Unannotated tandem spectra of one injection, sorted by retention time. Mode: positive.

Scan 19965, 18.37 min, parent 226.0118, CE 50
53.7942 / 83
55.1742 / 92
65.9151 / 100
77.2221 / 86
85.2530 / 82
137.4275 / 78

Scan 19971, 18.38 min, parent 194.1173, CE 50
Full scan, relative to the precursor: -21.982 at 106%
58.0650 / 21
107.0498 / 31
135.0435 / 100
194.1179 / 58

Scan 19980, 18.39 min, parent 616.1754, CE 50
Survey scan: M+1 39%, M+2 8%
68.9367 / 26
144.0575 / 28
497.1420 / 76
498.1502 / 70
557.1657 / 100
616.1740 / 91

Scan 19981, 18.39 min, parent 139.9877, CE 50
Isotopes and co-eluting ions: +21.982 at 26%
116.9722 / 100

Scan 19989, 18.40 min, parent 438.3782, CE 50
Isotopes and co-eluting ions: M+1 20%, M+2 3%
50.9613 / 80
61.0277 / 64
89.0599 / 100
89.9399 / 66
128.9336 / 73
303.2710 / 66

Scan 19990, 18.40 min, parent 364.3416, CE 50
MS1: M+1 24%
55.6434 / 100
84.2999 / 86
131.7869 / 91
145.5038 / 73

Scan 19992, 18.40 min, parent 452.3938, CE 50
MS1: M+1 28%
73.9234 / 74
89.0597 / 100
400.2833 / 100

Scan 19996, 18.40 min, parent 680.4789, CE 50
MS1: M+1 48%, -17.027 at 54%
105.8083 / 100
106.7918 / 84
125.2058 / 75
125.2208 / 75
140.1015 / 74
141.3443 / 74
178.5925 / 80
206.6601 / 78
502.2935 / 77

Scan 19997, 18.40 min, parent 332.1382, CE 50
58.0651 / 43
91.0541 / 100
240.2685 / 27

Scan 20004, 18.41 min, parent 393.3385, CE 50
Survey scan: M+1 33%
98.1167 / 15
132.1398 / 13
251.1699 / 18
322.2525 / 100

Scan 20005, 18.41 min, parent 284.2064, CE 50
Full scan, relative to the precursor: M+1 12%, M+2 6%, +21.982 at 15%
52.8890 / 86
65.9152 / 75
70.7262 / 79
77.1242 / 77
150.9562 / 100

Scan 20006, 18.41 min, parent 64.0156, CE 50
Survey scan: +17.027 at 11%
47.1802 / 100

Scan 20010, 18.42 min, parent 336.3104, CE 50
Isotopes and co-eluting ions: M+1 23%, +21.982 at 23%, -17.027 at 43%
60.9364 / 95
153.3699 / 100
210.7779 / 87
253.2108 / 90

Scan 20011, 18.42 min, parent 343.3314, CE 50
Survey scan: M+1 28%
56.1137 / 98
88.9933 / 86
94.6232 / 95
107.3230 / 84
111.3635 / 93
231.6350 / 100
327.0797 / 87

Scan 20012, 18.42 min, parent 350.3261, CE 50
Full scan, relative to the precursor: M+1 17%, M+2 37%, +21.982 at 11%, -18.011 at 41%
51.3580 / 74
61.1813 / 80
65.8851 / 76
104.3449 / 81
147.2358 / 77
155.5262 / 70
210.2232 / 100

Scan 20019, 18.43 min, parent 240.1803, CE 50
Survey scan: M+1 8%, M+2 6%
89.0649 / 100
114.5274 / 97
121.8503 / 95

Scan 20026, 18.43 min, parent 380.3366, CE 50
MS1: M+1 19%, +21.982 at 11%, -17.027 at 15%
57.1534 / 75
80.6866 / 73
87.2066 / 93
153.3509 / 100
308.9872 / 65

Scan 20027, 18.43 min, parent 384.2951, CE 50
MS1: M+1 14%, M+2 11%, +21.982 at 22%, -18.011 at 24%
51.9827 / 100
62.2050 / 84
69.3365 / 86
73.7823 / 85
83.1882 / 84
97.7418 / 79
112.0204 / 84
150.4599 / 84

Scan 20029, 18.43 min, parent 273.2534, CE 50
51.9942 / 37
121.0271 / 43
142.0199 / 44
167.0738 / 58
180.0807 / 100
198.9759 / 38

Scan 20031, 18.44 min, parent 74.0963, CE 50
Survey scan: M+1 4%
46.0651 / 10
74.0964 / 100

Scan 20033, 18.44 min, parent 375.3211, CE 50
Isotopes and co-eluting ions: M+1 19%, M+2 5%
58.0131 / 91
96.7752 / 97
110.3873 / 77
127.6718 / 100

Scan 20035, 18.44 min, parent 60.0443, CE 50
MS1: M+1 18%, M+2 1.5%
42.0338 / 1
43.0178 / 36
60.0443 / 100

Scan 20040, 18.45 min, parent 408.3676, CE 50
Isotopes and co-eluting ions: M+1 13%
62.6561 / 100
74.9785 / 94
135.5593 / 81
178.5935 / 89
318.6768 / 87

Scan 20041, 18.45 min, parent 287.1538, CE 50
70.9804 / 20
81.0703 / 32
97.0050 / 31
120.8645 / 19
177.0674 / 100
180.0809 / 64

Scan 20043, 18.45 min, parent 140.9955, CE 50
66.9636 / 100

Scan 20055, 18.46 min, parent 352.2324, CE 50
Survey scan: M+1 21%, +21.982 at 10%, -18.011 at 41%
51.9966 / 90
77.9947 / 100
183.0919 / 92
232.5910 / 89

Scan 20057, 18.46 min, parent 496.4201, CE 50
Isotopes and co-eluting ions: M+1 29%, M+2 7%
72.1075 / 93
115.4943 / 78
126.6909 / 98
227.8122 / 100
329.9326 / 81
473.3390 / 94

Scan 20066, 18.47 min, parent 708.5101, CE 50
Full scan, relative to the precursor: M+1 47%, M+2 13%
133.0406 / 10
155.0431 / 8
157.9793 / 10
209.1469 / 8
251.0478 / 26
327.0780 / 86
383.1415 / 68
402.4778 / 8
429.1272 / 8
439.2029 / 65
495.2630 / 100
551.3271 / 93
607.3878 / 39
608.0637 / 9

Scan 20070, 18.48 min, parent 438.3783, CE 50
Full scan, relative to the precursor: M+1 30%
72.7304 / 87
72.8169 / 83
99.5160 / 89
176.1610 / 100

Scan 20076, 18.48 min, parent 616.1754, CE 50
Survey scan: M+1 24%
497.1453 / 74
498.1511 / 100
539.5869 / 25
557.1606 / 89
616.1799 / 90

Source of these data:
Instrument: Thermo Orbitrap Exploris 240
Run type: pooled QC
Sample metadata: material: Red blood cells; chromatography: HILIC; Atlantis Premier BEH Z-HILIC (100 x 2.1mm, 1.7um)
Title: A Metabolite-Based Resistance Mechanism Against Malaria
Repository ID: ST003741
